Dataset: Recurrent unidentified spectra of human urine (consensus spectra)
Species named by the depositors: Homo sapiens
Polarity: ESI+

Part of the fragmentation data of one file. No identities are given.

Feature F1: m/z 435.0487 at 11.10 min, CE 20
236.0006:167
254.0113:176
274.0164:172
278.0112:999
290.0113:312
291.9905:80
296.0219:263
306.0062:439
308.0219:301
310.0012:140
318.0063:146
324.0167:80
332.0219:118
334.0011:154
336.0167:149
376.0118:87
394.0225:567
412.0322:151

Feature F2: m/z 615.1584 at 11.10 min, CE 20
439.1264:999

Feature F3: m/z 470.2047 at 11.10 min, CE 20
169.0610:68
294.1134:33
302.1501:999
303.1581:116
470.2045:35

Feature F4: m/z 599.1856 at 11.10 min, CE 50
145.0169:103
163.0275:336
177.0431:150
189.0431:484
203.0588:116
207.0537:406
215.0588:57
221.0694:125
233.0693:999
247.0850:212
251.0799:186
259.0851:119
277.0956:503
291.1113:134
321.1219:372
335.1377:63
365.1480:188
423.1536:315

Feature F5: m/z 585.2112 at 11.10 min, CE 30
233.0696:36
277.0958:32
365.1482:49
409.1806:999
410.1862:30
567.1966:28
585.2082:113

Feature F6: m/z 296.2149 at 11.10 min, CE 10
150.0778:18
151.0810:18
158.1179:12
296.2148:999

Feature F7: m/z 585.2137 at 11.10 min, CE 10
409.1827:28
585.2123:999

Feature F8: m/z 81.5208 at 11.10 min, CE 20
53.0388:27
56.9650:999
63.9425:32
70.0128:23
74.9756:24
79.0181:70
79.0545:49

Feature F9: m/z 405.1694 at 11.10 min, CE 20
145.0495:6
184.0968:13
186.9913:5
205.0528:14
229.0843:8
229.1396:15
232.9970:15
290.0110:6
303.1010:9
341.0546:9
382.6905:8
405.1694:999

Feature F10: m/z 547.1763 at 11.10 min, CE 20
415.1338:999
547.1761:872

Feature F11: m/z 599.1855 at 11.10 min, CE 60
56.9650:162
100.9912:106
119.0018:269
133.0174:166
145.0174:230
163.0279:869
177.0435:357
181.0384:75
189.0435:759
203.0592:174
207.0541:697
221.0698:196
233.0697:999
247.0854:200
251.0803:205
259.0858:65
277.0959:371
321.1221:129

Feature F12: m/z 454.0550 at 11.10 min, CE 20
114.0663:221
174.9805:214
202.9751:296
204.9909:167
272.9809:140
277.1552:258
278.0091:786
278.0243:221
278.1581:280
290.0113:213
290.9915:890
296.0344:623
306.0063:425
308.0221:298
310.0016:150
334.0013:168
394.0224:999
412.0333:144

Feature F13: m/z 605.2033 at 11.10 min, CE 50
187.0082:40
211.0082:22
213.0239:35
239.0867:38
327.1390:35
389.1783:29
429.1708:999

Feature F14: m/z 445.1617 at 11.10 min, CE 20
315.0985:13
445.1614:999

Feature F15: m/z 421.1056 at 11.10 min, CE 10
245.0418:25
360.2122:10
381.0860:61
399.0960:14
421.1053:999

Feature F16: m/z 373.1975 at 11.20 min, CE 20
197.1651:999
198.0528:25
373.1975:390

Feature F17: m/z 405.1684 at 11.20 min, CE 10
58.9287:8
120.0898:8
127.0331:8
223.2790:9
229.0007:12
247.0112:9
289.9719:8
296.9844:19
297.0038:10
304.7536:8
323.0436:14
341.0546:52
352.3383:8
357.0863:9
359.0644:19
363.0335:11
364.0702:25
405.1690:999

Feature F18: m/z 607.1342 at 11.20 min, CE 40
98.9756:110
144.9811:257
158.9967:392
162.9916:187
170.9967:212
177.0073:110
186.9916:999
190.9866:135
205.0022:270
207.0331:104
214.9865:607
222.9916:213
225.0437:139
232.9971:739
237.0436:173
242.9815:185
251.0077:184
260.9920:119

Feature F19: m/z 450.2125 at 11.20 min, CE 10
65.8974:9
77.0221:9
199.0748:21
223.8810:9
228.0303:9
263.7708:9
273.1091:9
274.1078:14
289.6883:9
305.1442:9
314.8787:10
347.0529:9
373.9397:10
375.1078:10
405.3712:9
407.2150:9
414.0691:9
450.2122:999

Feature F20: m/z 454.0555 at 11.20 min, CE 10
114.0664:207
124.0544:56
178.2259:64
257.1698:60
261.1142:68
277.1559:233
278.1587:287
290.9917:363
296.0346:74
308.0221:55
348.9815:61
359.2356:58
366.2536:58
394.0233:484
412.0335:134
429.2516:54
436.1357:67
454.0539:999

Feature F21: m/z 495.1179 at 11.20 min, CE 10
57.8995:21
59.0424:35
63.0493:32
76.8817:39
83.8845:23
111.8840:35
143.8529:35
192.2141:42
197.9126:36
229.0401:33
271.0487:104
327.0398:161
387.0600:999
405.0695:48
428.2019:31
442.9683:34
448.3053:36
495.1172:948

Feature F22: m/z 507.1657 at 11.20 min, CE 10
73.9585:6
77.0519:7
161.7983:11
174.9677:8
231.8253:6
282.0724:7
284.3358:11
305.2188:11
307.8042:10
335.0924:23
339.2119:7
353.1026:16
443.4452:13
489.0926:10
489.1540:28
507.1658:999

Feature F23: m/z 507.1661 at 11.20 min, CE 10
89.0327:31
140.1605:29
196.1363:31
206.0660:30
267.0805:32
333.1495:29
428.8884:28
444.4738:37
489.1518:32
489.2132:33
507.1652:999

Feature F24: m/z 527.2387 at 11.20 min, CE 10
245.1482:6
393.1508:18
394.1538:44
395.1556:16
405.1670:15
405.6683:5
483.2490:8
527.2384:999

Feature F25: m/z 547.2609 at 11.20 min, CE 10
260.7216:22
289.2057:22
350.2785:23
362.4485:20
371.2282:999
387.0602:65
509.2393:25
520.3935:24
524.2292:23

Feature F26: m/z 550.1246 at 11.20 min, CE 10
73.8853:14
152.0446:21
169.0259:21
176.7964:19
210.8529:17
213.9910:19
277.8707:20
301.8973:17
374.0911:119
387.0600:48
392.1033:23
495.2965:21
511.6788:20
534.4969:19
550.1238:999

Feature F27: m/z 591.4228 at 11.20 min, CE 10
73.8751:8
107.8815:8
178.2274:25
191.9087:13
221.2571:14
276.1582:40
302.9955:13
366.3393:13
372.9770:14
402.7376:20
407.9060:14
481.3173:15
523.5032:15
551.4818:14
562.9008:16
584.3232:13
584.7576:14
591.4225:999

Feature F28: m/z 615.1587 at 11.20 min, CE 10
85.9525:25
124.0884:20
140.0704:26
142.1788:29
164.8524:25
246.3057:25
348.2014:26
439.1260:999
473.0709:29
495.5828:26
504.1761:22
536.0991:23
550.0244:23
556.4058:26
615.1585:339

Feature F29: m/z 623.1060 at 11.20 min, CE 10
83.9334:29
93.0883:39
198.9086:43
214.2166:44
230.9588:41
314.9803:45
327.3781:39
339.0159:244
347.2660:41
357.0263:128
359.2999:24
370.9673:76
388.9800:75
406.9902:999
502.0841:45
515.0479:282

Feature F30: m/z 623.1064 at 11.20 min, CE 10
52.0679:24
55.9131:27
282.9451:27
328.6613:27
339.0158:201
357.0270:64
370.9702:44
386.2122:38
388.9803:84
406.9909:999
412.0940:28
413.0149:33
465.9067:26
486.6513:26
515.0486:337
551.4670:27
556.2857:27
579.9495:24

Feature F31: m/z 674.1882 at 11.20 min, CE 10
57.9670:43
81.8956:19
82.8810:18
107.8628:34
152.8396:34
213.8086:36
221.0804:38
295.0562:34
364.3015:36
384.3804:41
434.1079:35
500.8697:39
552.0929:37
575.7714:34
674.1880:999

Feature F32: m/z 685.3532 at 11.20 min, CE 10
55.0455:34
170.0684:28
170.1445:29
256.1273:29
268.3272:36
303.2756:32
325.1917:999
335.4168:33
419.9440:20
599.1653:33

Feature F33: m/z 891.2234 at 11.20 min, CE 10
216.9204:40
307.0789:171
368.2227:38
421.4988:37
439.0548:49
481.0644:49
498.3430:40
499.0766:347
518.1382:41
607.1334:999
616.9633:39
658.4704:43
688.2916:42
702.0121:39
708.9224:41
719.9476:44
735.5461:39
843.3101:37

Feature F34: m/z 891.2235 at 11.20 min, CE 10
64.9693:51
117.1312:54
206.7573:58
307.0786:197
316.9610:59
329.0613:62
348.0537:55
368.1876:61
432.4691:59
462.0285:54
493.6664:57
499.0771:309
506.9709:52
567.9371:63
577.9190:64
607.1329:999
735.1721:52
756.6647:54

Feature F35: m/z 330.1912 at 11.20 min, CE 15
76.9559:15
114.0024:14
116.0706:26
122.1252:15
151.0750:37
173.9718:22
184.0036:62
187.1437:19
202.0145:19
214.0156:16
246.0421:15
250.0384:23
253.1072:47
256.0275:37
274.0391:66
274.1591:20
308.0436:24
330.1911:999

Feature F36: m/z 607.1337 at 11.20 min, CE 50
98.9751:351
116.9857:296
126.9700:310
128.9857:203
144.9806:951
158.9962:764
162.9911:705
170.9962:245
177.0068:239
186.9911:999
190.9861:202
205.0017:292
207.0327:178
214.9861:317
222.9912:212
225.0432:247
232.9966:397
237.0432:205

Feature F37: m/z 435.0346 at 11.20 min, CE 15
145.1229:20
163.1331:27
313.9966:35
317.1967:30
375.9971:31
394.0075:999
395.0058:25
412.0184:87

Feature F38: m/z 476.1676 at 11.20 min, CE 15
282.1243:999
300.1242:29
388.0656:31
476.1658:351

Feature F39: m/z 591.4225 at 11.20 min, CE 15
158.1179:32
178.2151:47
274.6945:29
276.1585:161
302.7747:30
441.7293:34
504.0554:44
543.2266:29
591.4224:999

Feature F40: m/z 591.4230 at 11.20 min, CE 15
58.0308:12
116.1073:17
120.1482:13
154.9970:21
276.1583:73
339.4048:18
428.3004:21
429.7925:24
561.6780:19
591.4225:999

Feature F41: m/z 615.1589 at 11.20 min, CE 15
94.8583:26
98.0433:24
349.9088:28
365.8294:25
423.0338:28
439.1261:999
477.3729:24
484.1380:24
530.9457:25
608.7383:23
615.1580:64

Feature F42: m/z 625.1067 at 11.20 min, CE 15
250.9693:106
279.0160:120
292.9798:282
304.9794:264
320.9750:193
328.9801:226
341.0165:999
346.9917:122
359.0274:700
372.9699:181
380.9967:133
390.9811:257
401.0377:400
408.9915:657
413.0369:165
415.0171:129
429.0331:101
517.0498:279

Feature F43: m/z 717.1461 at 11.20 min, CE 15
130.0653:49
165.8168:48
318.0294:80
336.0392:121
350.0567:64
378.0504:395
396.0609:172
438.0721:80
478.4115:47
481.0932:67
486.0305:46
492.0826:66
516.0613:46
541.1138:999
554.0826:388
559.1246:345
712.4049:53
717.1454:190

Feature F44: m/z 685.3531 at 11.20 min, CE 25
57.9828:20
97.9676:22
133.0343:21
239.0966:20
325.1919:999
356.2546:20
386.6732:21
527.3610:22

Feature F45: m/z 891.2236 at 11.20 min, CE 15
58.0884:61
275.0068:78
307.0789:212
329.0614:121
330.9972:127
341.0533:69
370.3752:60
373.0080:100
383.0648:232
391.0187:181
409.0449:120
419.0661:71
439.0543:623
457.0645:58
479.1531:64
481.0656:394
499.0760:999
607.1328:464

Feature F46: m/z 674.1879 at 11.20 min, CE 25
82.9667:55
247.1119:114
263.1078:54
265.1227:93
273.0910:76
274.0400:66
291.1025:403
309.1129:878
327.1240:160
330.0294:109
335.0923:765
353.1028:999
376.1195:60
377.1029:60
475.4730:57
480.1455:117
498.1564:101
674.1866:180

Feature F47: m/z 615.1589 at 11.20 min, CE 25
178.2277:26
381.1202:23
439.1263:999

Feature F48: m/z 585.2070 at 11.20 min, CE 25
113.9716:26
137.9552:26
144.0613:25
160.2055:26
233.0703:139
251.0807:34
261.8982:26
277.0962:131
303.1109:39
310.1442:26
312.9492:30
321.1224:48
365.1496:152
409.1783:999
440.1668:27
476.9345:26
567.1962:43
585.2087:740

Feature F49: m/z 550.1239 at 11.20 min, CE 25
197.9164:31
211.0283:167
229.0387:812
247.0492:83
271.0490:63
290.0342:60
299.0450:29
308.0453:59
318.0291:54
327.0387:67
336.0389:142
374.0916:999
374.1292:44
387.0609:78
392.1024:169
396.0592:28
478.2122:30
550.1262:64

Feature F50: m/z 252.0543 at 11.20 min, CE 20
105.0327:97
130.0492:21
185.0481:215
202.0748:23
203.0588:236
209.0131:34
211.0279:185
228.0540:30
229.0382:999
230.0414:38
234.1487:24
246.0645:26
247.0489:319

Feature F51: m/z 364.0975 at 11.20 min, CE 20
135.0555:56
158.9963:60
166.0863:15
170.9961:15
184.0970:67
186.9915:140
188.0691:24
205.0017:41
214.9866:58
230.0482:96
232.9969:120
251.0073:28
261.0439:15
276.1580:15
300.1341:111
323.0436:18
341.0540:36
364.0964:999

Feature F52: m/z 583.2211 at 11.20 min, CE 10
407.1888:70
583.2208:999

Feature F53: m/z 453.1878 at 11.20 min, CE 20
114.0666:23
195.9375:24
254.9507:28
259.1443:151
277.1552:999
281.1839:23
298.9400:36
299.8894:24
316.9500:46
330.1042:24
332.0102:25
346.2314:27
353.2061:23
393.9117:23
411.0073:34
425.0099:28
429.0168:31

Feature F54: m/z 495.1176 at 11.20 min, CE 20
80.9009:46
106.8739:28
176.1221:44
178.2152:98
193.1099:49
211.0099:65
211.0278:252
229.0390:999
247.0500:92
254.8486:50
262.7437:47
271.0497:495
299.0456:111
307.0494:53
325.9514:50
327.0394:727
345.2786:43
387.0610:548

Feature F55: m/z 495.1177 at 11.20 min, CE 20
72.9949:42
150.9148:39
163.9904:38
178.2263:64
211.0280:219
229.0386:999
247.0487:107
271.0488:396
299.0430:50
319.0989:67
327.0390:583
327.0726:45
354.1192:40
356.7857:47
387.0602:562
405.0706:69
416.6667:42
495.1211:60

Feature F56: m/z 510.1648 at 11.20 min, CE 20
334.1274:48
451.1282:999

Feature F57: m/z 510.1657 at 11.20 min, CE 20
59.0423:21
312.8678:22
332.9217:50
360.9166:22
451.1283:999
471.6910:22
481.9333:23

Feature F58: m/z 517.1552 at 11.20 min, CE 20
215.2720:55
233.0697:999
251.0192:54
251.0804:221
279.0754:88
288.9283:62
292.9799:54
293.0321:54
293.0914:118
319.0701:85
320.1073:66
349.0802:70
391.0879:54
409.1039:232
465.1237:61
484.8740:59
500.7897:55
517.1600:185

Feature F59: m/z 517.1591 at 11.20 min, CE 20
122.0172:43
178.2279:54
233.0105:41
233.0702:999
251.0204:87
251.0811:234
279.0757:98
291.0762:46
292.9810:131
293.0916:101
304.9803:65
319.0706:48
321.0873:43
341.0180:73
391.0913:65
409.1024:226
499.1508:44
517.1614:188

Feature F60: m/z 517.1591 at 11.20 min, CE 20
178.2262:52
225.0052:48
233.0092:62
233.0698:999
251.0207:54
251.0803:274
279.0754:50
291.0751:35
292.9803:80
293.0912:89
319.0705:65
320.9749:40
323.0951:74
391.0919:53
409.0457:36
409.1016:219
499.1500:37
517.1605:185

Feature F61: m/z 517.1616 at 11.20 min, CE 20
178.2121:67
233.0701:999
251.0807:577
279.0763:109
291.0769:44
292.9821:72
293.0919:125
304.9807:61
319.0716:79
319.7825:47
320.9758:47
341.0165:69
345.0867:74
349.0827:79
359.0289:46
391.0922:57
409.1020:203
517.1602:248

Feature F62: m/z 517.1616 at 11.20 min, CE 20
178.2262:69
230.9143:55
233.0701:999
251.0212:62
251.0812:297
279.0762:94
291.0750:47
292.9812:129
293.0916:118
304.9812:66
307.0717:53
319.0701:53
320.9764:46
341.0173:87
349.0821:60
391.0920:62
409.1027:270
517.1614:228

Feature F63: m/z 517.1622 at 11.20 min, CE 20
176.9691:55
204.9652:89
225.0059:91
233.0701:999
251.0800:265
279.0767:122
292.9810:184
293.0906:64
293.9789:97
304.9804:129
320.9756:130
341.0185:92
359.6649:60
391.0927:70
401.0394:112
409.1029:198
499.1486:71
517.1588:270

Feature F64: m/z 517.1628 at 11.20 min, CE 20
178.2277:132
233.0097:51
233.0701:999
251.0805:348
292.9807:101
293.0914:120
304.9814:98
319.0706:54
320.9762:82
323.0955:66
341.0178:95
345.0871:50
349.0822:50
391.0943:64
401.0399:61
408.9930:56
409.1023:249
517.1605:267

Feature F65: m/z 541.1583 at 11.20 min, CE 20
65.0385:46
112.9449:46
141.0489:48
239.0593:112
257.0317:48
257.0696:999
275.0804:915
299.0800:222
299.9299:47
305.1021:75
317.0910:71
334.0883:47
355.0697:270
360.2536:48
373.0815:101
413.0445:48
415.0919:538
433.1030:80

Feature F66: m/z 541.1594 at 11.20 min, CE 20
142.8592:30
148.1720:29
239.0595:83
257.0699:999
275.0805:790
299.0804:162
317.0908:54
326.3941:30
327.0757:31
328.9590:30
355.0699:238
373.0810:81
385.4593:30
415.0916:400
433.1031:110
436.9124:29
481.5149:31
491.7358:34

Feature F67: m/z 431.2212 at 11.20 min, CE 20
60.0803:18
85.0281:39
121.1007:12
122.0264:7
130.0857:28
144.1016:40
149.0957:15
167.1063:7
251.1276:160
252.1308:6
255.1208:5
296.1853:18
344.1895:6
372.1476:11
431.2212:999

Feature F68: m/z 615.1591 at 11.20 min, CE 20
171.0264:20
178.2248:36
313.8650:23
378.4055:22
382.0750:21
439.1263:999

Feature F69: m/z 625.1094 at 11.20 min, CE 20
204.9643:223
225.0061:352
237.0062:127
250.9708:210
292.9807:560
304.9808:378
318.9604:104
320.9763:320
323.0075:91
328.9805:260
341.0172:999
348.9714:87
359.0278:436
372.9716:137
380.9968:122
390.9818:141
401.0378:280
408.9923:293

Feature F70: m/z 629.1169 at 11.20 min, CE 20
192.9787:94
236.9677:107
254.9788:150
296.9886:75
345.0257:252
352.9781:71
363.0361:999
376.9796:64
391.0310:177
405.0471:449
413.0007:90
417.0471:228
419.0264:136
457.0411:60
461.0374:228
485.0378:64
521.0567:312
629.1149:71

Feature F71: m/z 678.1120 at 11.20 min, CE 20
278.0113:258
290.0112:66
306.0063:150
308.0225:146
310.0012:59
318.0066:53
332.0231:47
334.0006:60
336.0175:65
366.0269:66
376.0121:59
394.0224:999
412.0329:890
454.0423:70
466.0442:102
468.0228:64
480.0210:103
484.0541:78

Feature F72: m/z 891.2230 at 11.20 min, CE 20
199.0213:103
232.9967:98
275.0068:100
329.0621:125
330.9969:127
341.0549:152
349.0087:204
359.0655:178
383.0657:221
391.0188:238
397.0456:104
401.0759:175
409.0455:287
411.0598:194
419.0664:96
439.0551:999
481.0667:214
499.0771:276

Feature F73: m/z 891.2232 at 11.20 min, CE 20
232.9974:91
275.0076:163
293.0177:98
311.0074:106
330.9979:224
341.0548:151
349.0081:230
359.0652:198
373.0085:92
383.0652:275
391.0185:315
395.0656:107
401.0759:193
409.0456:390
411.0605:217
439.0551:999
481.0663:249
499.0770:347

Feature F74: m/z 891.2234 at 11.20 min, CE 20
275.0078:264
311.0075:149
329.0613:127
330.9977:291
341.0545:205
349.0083:138
369.0489:97
383.0655:361
391.0185:194
395.0646:112
397.0452:119
401.0758:101
409.0452:314
411.0595:275
419.0654:137
439.0552:999
481.0653:306
499.0767:420
